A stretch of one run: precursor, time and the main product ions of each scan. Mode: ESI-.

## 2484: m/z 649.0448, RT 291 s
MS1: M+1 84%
93.921 [1]  168.209 [1]  213.015 [2]  367.021 [3]  387.025 [2]  435.023 [22]  580.047 [2]  629.042 [3]  649.047 [100]

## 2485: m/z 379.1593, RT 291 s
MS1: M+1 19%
84.938 [10]  96.960 [4]  99.925 [73]  100.933 [21]  115.920 [26]  116.928 [100]  123.877 [6]  124.885 [12]  290.986 [3]  318.983 [6]  335.173 [4]  338.993 [6]  358.993 [6]  375.129 [4]  379.160 [60]

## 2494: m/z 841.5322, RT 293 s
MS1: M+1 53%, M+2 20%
95.882 [9]  167.158 [9]  177.181 [8]  229.197 [9]  283.244 [16]  327.233 [62]  395.382 [9]  476.349 [8]  513.290 [31]  521.436 [8]  799.974 [9]  841.530 [100]

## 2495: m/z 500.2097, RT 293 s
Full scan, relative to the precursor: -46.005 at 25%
60.927 [10]  60.930 [10]  103.919 [8]  125.873 [9]  144.959 [5]  146.974 [43]  187.909 [6]  190.964 [44]  216.919 [7]  217.921 [26]  218.920 [10]  219.846 [100]  235.931 [12]  236.930 [6]  281.248 [29]  339.200 [6]  383.191 [29]  427.180 [11]

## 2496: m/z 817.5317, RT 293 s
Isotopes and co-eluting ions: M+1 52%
96.959 [13]  121.062 [8]  141.877 [8]  301.706 [15]  303.234 [100]  422.942 [7]  513.286 [16]  579.933 [8]  817.532 [54]

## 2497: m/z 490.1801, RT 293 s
103.919 [5]  123.902 [5]  125.872 [36]  126.880 [14]  127.869 [4]  141.912 [5]  148.909 [6]  155.884 [4]  157.863 [8]  160.842 [100]  162.839 [40]  178.919 [4]  180.936 [27]  218.991 [9]  373.161 [40]  381.106 [92]  417.154 [16]  454.134 [12]

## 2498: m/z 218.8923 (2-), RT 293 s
60.577 [7]  129.866 [5]  132.990 [4]  135.025 [5]  143.899 [5]  158.892 [10]  159.893 [5]  160.842 [100]  170.987 [11]  174.990 [23]  175.037 [10]  178.993 [15]  184.875 [6]  186.889 [5]  190.992 [10]  198.982 [12]  199.000 [20]  201.835 [10]

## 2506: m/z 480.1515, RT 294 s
78.958 [5]  125.872 [17]  126.880 [5]  140.011 [4]  141.868 [3]  196.038 [11]  283.265 [100]  407.122 [32]

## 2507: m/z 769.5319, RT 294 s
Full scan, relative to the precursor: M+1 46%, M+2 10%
215.162 [30]  215.187 [4]  255.233 [100]  513.290 [11]  769.532 [47]

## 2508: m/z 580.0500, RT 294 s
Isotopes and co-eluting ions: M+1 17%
78.958 [5]  196.038 [1]  216.877 [4]  216.904 [3]  285.979 [2]  367.035 [9]  491.044 [2]  524.981 [1]  536.241 [1]  559.034 [1]  560.042 [2]  580.050 [100]

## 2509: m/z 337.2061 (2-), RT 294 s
54.054 [1]  60.669 [1]  60.672 [1]  79.956 [1]  96.959 [28]  122.975 [1]  216.848 [3]  216.875 [4]  266.985 [2]  268.986 [1]  276.988 [1]  296.995 [1]  310.536 [1]  316.988 [4]  337.206 [100]

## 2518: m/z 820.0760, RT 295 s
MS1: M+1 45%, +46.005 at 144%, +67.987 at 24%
60.926 [21]  60.929 [37]  61.987 [20]  158.922 [19]  303.234 [29]  527.821 [21]  680.756 [20]  701.362 [29]  820.078 [100]

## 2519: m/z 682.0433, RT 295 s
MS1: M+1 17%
60.928 [12]  61.988 [4]  92.995 [6]  143.011 [17]  213.015 [32]  229.010 [7]  453.033 [100]  650.055 [10]  682.044 [41]

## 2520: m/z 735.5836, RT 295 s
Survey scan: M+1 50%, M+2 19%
53.851 [8]  60.851 [19]  61.443 [9]  77.567 [9]  85.610 [8]  124.554 [10]  159.230 [9]  205.788 [10]  215.277 [100]  215.303 [36]  233.061 [9]  452.942 [11]

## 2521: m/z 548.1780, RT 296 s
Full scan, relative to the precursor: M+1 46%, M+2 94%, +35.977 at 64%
78.958 [8]  125.872 [52]  126.880 [23]  141.868 [12]  155.884 [9]  157.863 [15]  159.878 [3]  168.891 [11]  196.037 [11]  216.243 [17]  283.265 [49]  475.148 [100]  480.311 [8]  548.180 [4]

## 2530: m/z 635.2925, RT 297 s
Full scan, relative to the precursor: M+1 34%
78.958 [27]  127.955 [2]  216.146 [5]  216.171 [16]  267.117 [3]  337.160 [2]  352.284 [2]  367.169 [22]  482.211 [3]  635.293 [100]

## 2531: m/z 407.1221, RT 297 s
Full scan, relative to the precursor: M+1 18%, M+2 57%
125.872 [23]  126.880 [54]  128.877 [3]  157.862 [3]  281.249 [2]  407.122 [100]

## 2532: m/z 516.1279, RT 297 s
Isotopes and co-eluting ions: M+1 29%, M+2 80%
125.872 [39]  126.880 [13]  141.867 [5]  155.883 [5]  157.862 [13]  168.891 [5]  301.704 [4]  405.124 [3]  407.122 [100]  480.151 [13]

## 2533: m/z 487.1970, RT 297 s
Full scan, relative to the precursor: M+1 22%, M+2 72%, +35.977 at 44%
73.040 [9]  96.959 [15]  125.872 [46]  126.880 [19]  155.884 [6]  157.863 [12]  160.842 [3]  168.892 [7]  259.107 [15]  414.166 [100]

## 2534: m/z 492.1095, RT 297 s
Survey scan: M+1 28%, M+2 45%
125.872 [17]  126.880 [8]  127.869 [37]  128.877 [12]  155.884 [5]  157.880 [7]  159.859 [10]  162.838 [36]  164.835 [13]  182.932 [7]  202.887 [8]  220.853 [42]  375.159 [13]  381.106 [51]  383.103 [100]  419.160 [11]  454.136 [6]  456.133 [35]

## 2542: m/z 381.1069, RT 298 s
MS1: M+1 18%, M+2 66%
96.959 [7]  99.925 [4]  100.925 [3]  125.872 [14]  126.880 [45]  157.863 [3]  215.763 [2]  255.233 [3]  340.984 [2]  381.105 [100]

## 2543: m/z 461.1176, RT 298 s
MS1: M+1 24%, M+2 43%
89.042 [74]  96.960 [5]  216.106 [23]  281.016 [30]  282.997 [9]  339.003 [15]  355.035 [7]  371.067 [100]  420.993 [7]  440.997 [9]  445.086 [8]  461.119 [9]

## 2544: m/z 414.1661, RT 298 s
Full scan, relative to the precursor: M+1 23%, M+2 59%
125.873 [21]  126.880 [52]  157.863 [3]  160.842 [4]  288.293 [2]  414.166 [100]

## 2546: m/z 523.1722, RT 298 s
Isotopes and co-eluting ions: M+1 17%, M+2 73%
59.013 [4]  125.873 [44]  126.880 [16]  147.904 [4]  155.883 [8]  156.140 [3]  157.863 [9]  174.007 [3]  414.167 [100]  429.975 [3]  487.196 [9]

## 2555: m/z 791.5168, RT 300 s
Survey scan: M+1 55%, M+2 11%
60.927 [5]  60.929 [6]  67.986 [3]  96.959 [6]  277.184 [5]  277.218 [100]  277.251 [7]  367.218 [4]  513.289 [8]  701.810 [7]  791.519 [56]

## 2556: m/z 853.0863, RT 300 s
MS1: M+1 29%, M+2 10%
60.928 [25]  107.043 [8]  213.014 [16]  301.708 [17]  701.510 [19]  853.087 [100]

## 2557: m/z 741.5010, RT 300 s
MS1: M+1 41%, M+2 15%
51.958 [4]  60.926 [8]  60.930 [6]  105.932 [3]  227.202 [100]  513.294 [6]  524.209 [4]  701.480 [5]  741.502 [49]

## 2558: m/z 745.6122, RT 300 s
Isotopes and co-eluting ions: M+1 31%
60.924 [100]  264.070 [46]  533.034 [52]  636.133 [51]  669.213 [50]  701.536 [72]

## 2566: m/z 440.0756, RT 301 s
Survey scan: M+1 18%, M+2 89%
160.842 [100]  405.104 [3]  440.075 [35]

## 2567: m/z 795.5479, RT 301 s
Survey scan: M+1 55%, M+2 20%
96.959 [5]  215.858 [22]  281.249 [100]  513.291 [8]  795.546 [41]

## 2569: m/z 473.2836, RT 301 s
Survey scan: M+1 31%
160.842 [2]  205.159 [4]  218.975 [7]  233.128 [2]  277.340 [1]  457.251 [2]  473.284 [100]

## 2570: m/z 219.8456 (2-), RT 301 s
129.867 [2]  159.894 [1]  160.842 [21]  184.876 [1]  201.834 [3]  201.879 [1]  202.887 [1]  219.845 [100]

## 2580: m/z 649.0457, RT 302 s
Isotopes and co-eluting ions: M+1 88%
50.904 [1]  59.953 [1]  60.931 [3]  60.934 [1]  117.099 [1]  213.015 [2]  215.038 [23]  347.011 [3]  367.021 [2]  382.382 [1]  387.026 [2]  435.024 [21]  503.782 [1]  580.053 [2]  629.039 [3]  649.046 [100]

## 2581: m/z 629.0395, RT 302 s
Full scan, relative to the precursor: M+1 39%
78.913 [2]  128.904 [2]  234.284 [2]  267.794 [2]  367.024 [2]  629.040 [100]

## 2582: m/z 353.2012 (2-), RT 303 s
60.681 [3]  62.071 [1]  79.956 [2]  96.959 [35]  102.948 [2]  122.975 [3]  146.938 [2]  216.672 [3]  216.698 [8]  264.988 [2]  266.987 [3]  272.999 [1]  292.985 [2]  312.990 [3]  332.993 [3]  346.324 [1]  353.201 [100]  356.803 [2]

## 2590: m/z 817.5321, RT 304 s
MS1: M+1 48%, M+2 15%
60.929 [5]  96.959 [9]  219.265 [4]  259.244 [6]  303.233 [100]  488.825 [4]  513.288 [18]  701.602 [7]  817.533 [63]

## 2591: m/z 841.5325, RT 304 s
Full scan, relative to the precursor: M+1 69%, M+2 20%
96.959 [21]  219.006 [40]  231.776 [13]  283.244 [29]  327.233 [63]  346.367 [11]  513.290 [29]  577.807 [10]  691.643 [13]  753.301 [14]  841.524 [100]

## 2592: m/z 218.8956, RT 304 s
60.931 [14]  61.987 [10]  127.869 [14]  129.867 [12]  132.990 [16]  158.893 [10]  159.893 [10]  160.841 [100]  170.987 [25]  174.990 [66]  175.037 [21]  178.993 [41]  184.876 [12]  190.992 [23]  198.982 [30]  199.000 [47]  201.835 [17]  202.887 [10]

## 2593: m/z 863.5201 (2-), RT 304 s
213.013 [28]  218.099 [100]  218.125 [57]  245.874 [29]  387.017 [29]  435.019 [89]  469.197 [32]  580.046 [38]  592.963 [27]  605.254 [32]  629.041 [32]  650.045 [54]

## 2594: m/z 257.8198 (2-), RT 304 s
218.105 [3]  219.845 [45]  221.842 [100]

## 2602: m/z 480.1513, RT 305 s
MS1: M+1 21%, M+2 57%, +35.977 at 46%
125.872 [49]  126.880 [19]  141.867 [4]  155.884 [6]  157.863 [6]  168.892 [5]  196.038 [6]  215.168 [12]  283.265 [58]  407.122 [100]

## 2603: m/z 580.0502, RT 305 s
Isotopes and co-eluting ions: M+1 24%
60.928 [2]  89.866 [1]  178.130 [1]  297.010 [1]  301.704 [2]  367.035 [10]  390.859 [1]  491.050 [1]  559.038 [1]  560.045 [2]  580.050 [100]

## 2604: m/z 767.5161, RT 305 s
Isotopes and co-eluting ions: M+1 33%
60.924 [12]  60.928 [8]  89.017 [6]  253.218 [100]  255.233 [20]  443.473 [7]  513.288 [9]  767.511 [60]

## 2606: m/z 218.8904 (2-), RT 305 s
60.579 [16]  129.866 [28]  132.989 [19]  158.892 [15]  159.002 [12]  160.842 [100]  170.987 [32]  171.005 [18]  174.990 [57]  175.037 [22]  178.992 [54]  184.877 [14]  190.992 [30]  198.982 [34]  199.000 [54]  201.835 [28]  201.879 [22]  202.887 [19]

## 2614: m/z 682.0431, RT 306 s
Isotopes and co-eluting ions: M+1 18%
60.928 [11]  92.995 [4]  143.011 [19]  213.015 [38]  239.010 [5]  301.708 [11]  341.659 [5]  453.033 [100]  453.105 [6]  650.059 [6]  682.044 [54]

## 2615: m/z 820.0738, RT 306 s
60.927 [45]  94.108 [16]  123.990 [16]  186.966 [15]  303.235 [60]  304.238 [49]  342.414 [16]  820.072 [100]

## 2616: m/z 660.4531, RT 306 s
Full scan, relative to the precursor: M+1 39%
199.134 [5]  218.148 [25]  394.228 [100]  660.453 [12]

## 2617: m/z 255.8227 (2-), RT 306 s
219.845 [100]

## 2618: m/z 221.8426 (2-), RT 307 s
145.898 [1]  154.992 [1]  161.895 [1]  162.839 [16]  176.837 [3]  186.872 [1]  194.042 [1]  201.879 [1]  202.887 [1]  203.832 [3]  203.875 [1]  204.883 [2]  218.892 [1]  218.916 [1]  219.845 [1]  221.842 [100]

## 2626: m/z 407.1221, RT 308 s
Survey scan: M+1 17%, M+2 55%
125.872 [18]  126.880 [45]  157.862 [3]  281.250 [2]  407.122 [100]

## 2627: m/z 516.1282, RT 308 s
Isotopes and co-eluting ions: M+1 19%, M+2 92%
125.872 [41]  126.880 [14]  155.883 [9]  157.862 [10]  160.842 [20]  162.839 [4]  168.891 [5]  216.970 [8]  216.997 [7]  407.122 [100]  480.150 [11]

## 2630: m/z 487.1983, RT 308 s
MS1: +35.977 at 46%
73.040 [29]  96.959 [8]  125.872 [47]  126.880 [19]  155.884 [4]  157.863 [11]  160.843 [6]  168.891 [6]  173.058 [4]  257.819 [3]  259.107 [38]  414.166 [100]  447.003 [3]

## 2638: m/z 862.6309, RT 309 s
60.926 [41]  60.929 [75]  213.014 [100]  301.710 [82]  317.808 [35]  424.127 [39]

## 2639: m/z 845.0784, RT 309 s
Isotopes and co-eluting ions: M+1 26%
72.102 [8]  187.903 [9]  215.930 [100]  283.865 [9]  291.056 [9]  367.445 [9]  414.370 [10]  638.576 [9]  718.180 [9]  835.653 [9]  845.069 [13]

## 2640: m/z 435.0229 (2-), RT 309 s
53.050 [1]  60.826 [1]  60.829 [1]  73.545 [1]  127.869 [1]  128.877 [2]  133.184 [1]  152.995 [2]  215.389 [8]  244.887 [1]  307.697 [1]  327.008 [3]  347.011 [2]  367.015 [1]  374.992 [1]  394.999 [1]  415.022 [3]  435.023 [100]

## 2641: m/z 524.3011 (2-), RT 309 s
60.564 [5]  65.780 [3]  70.992 [4]  77.657 [4]  78.958 [30]  97.670 [3]  108.817 [4]  108.845 [4]  121.389 [4]  152.995 [100]  219.467 [5]  219.488 [15]  322.060 [4]  416.449 [4]  437.270 [18]

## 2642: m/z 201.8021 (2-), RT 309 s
159.893 [5]  164.836 [100]  166.833 [30]  201.802 [84]  219.846 [4]

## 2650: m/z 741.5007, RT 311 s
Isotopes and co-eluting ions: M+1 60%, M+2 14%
60.928 [6]  96.959 [4]  227.202 [100]  513.288 [7]  702.488 [4]  741.499 [50]

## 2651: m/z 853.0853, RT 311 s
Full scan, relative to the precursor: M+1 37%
179.954 [12]  187.919 [10]  213.014 [24]  853.086 [100]

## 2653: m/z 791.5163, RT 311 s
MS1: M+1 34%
68.881 [8]  227.765 [10]  258.813 [8]  277.217 [100]  281.250 [18]  513.287 [10]  708.460 [11]  791.521 [53]

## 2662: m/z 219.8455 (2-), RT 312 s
129.866 [1]  159.894 [1]  160.842 [21]  184.876 [1]  201.835 [1]  201.881 [1]  202.887 [2]  219.845 [100]

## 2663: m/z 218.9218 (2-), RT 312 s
128.870 [4]  129.866 [6]  132.990 [7]  142.897 [5]  158.892 [5]  160.842 [100]  170.987 [8]  174.989 [23]  175.036 [4]  178.993 [16]  184.876 [7]  190.991 [8]  198.982 [12]  198.999 [20]  201.835 [18]  201.879 [8]  202.887 [6]  216.671 [29]

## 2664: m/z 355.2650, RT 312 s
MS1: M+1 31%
59.013 [17]  68.931 [4]  71.891 [4]  274.996 [4]  288.235 [4]  293.286 [4]  295.003 [5]  301.703 [9]  311.276 [20]  314.986 [9]  315.116 [5]  334.994 [14]  355.266 [100]

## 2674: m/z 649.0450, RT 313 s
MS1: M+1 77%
68.927 [1]  121.027 [1]  123.886 [1]  213.014 [3]  303.340 [2]  347.012 [2]  435.023 [19]  629.042 [3]  649.046 [100]

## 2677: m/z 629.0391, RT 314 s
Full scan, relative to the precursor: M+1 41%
139.073 [1]  153.985 [2]  162.839 [2]  402.032 [2]  481.012 [2]  609.030 [3]  629.040 [100]

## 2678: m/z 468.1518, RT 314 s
125.872 [16]  126.880 [6]  157.862 [3]  162.839 [100]  395.122 [32]

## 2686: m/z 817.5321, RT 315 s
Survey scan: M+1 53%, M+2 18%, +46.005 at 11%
59.013 [6]  60.928 [17]  87.996 [5]  96.959 [7]  102.998 [5]  201.170 [5]  259.244 [12]  303.233 [100]  513.289 [19]  702.299 [10]  817.530 [66]

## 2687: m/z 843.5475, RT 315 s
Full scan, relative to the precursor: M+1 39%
60.924 [19]  60.928 [14]  62.919 [11]  132.914 [10]  254.946 [11]  285.259 [12]  329.249 [92]  513.293 [27]  619.302 [11]  702.404 [20]  702.531 [13]  843.546 [100]

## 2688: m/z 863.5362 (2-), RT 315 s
215.657 [100]  215.683 [49]  273.508 [12]  301.658 [20]  338.502 [13]  395.744 [14]  435.018 [42]  957.405 [16]  1147.448 [17]

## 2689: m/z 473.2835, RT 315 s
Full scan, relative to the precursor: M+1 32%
106.910 [3]  140.022 [2]  144.871 [3]  160.893 [4]  166.832 [3]  205.160 [3]  218.094 [5]  218.120 [10]  370.973 [2]  372.363 [3]  400.117 [3]  452.981 [3]  473.283 [100]

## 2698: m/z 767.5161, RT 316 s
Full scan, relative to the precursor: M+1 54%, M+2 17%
96.959 [3]  215.150 [5]  215.175 [27]  253.218 [100]  255.234 [6]  301.704 [4]  513.288 [8]  767.515 [51]

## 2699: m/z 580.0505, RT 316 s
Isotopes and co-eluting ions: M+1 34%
83.935 [1]  193.118 [1]  193.869 [1]  223.838 [1]  367.035 [8]  428.678 [1]  491.047 [2]  548.524 [1]  559.038 [2]  560.044 [2]  580.050 [100]

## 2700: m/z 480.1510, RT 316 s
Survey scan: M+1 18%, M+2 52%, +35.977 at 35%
78.958 [6]  125.872 [37]  126.880 [15]  140.011 [3]  141.868 [6]  155.883 [4]  157.863 [8]  162.838 [3]  168.891 [5]  196.037 [10]  255.234 [6]  283.265 [100]  407.122 [79]

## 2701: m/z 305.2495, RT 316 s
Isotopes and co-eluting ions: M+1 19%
174.957 [2]  216.989 [2]  245.005 [2]  256.985 [2]  264.987 [8]  277.164 [1]  284.997 [7]  305.249 [100]

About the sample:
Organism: Danio rerio
Mass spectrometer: Thermo Q Exactive HF-X Orbitrap
Preparation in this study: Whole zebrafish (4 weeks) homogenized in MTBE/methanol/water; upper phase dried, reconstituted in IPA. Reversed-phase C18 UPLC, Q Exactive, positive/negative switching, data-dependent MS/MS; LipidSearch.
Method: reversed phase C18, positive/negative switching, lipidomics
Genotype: wild type
Time: 4 weeks
Material: muscle
Run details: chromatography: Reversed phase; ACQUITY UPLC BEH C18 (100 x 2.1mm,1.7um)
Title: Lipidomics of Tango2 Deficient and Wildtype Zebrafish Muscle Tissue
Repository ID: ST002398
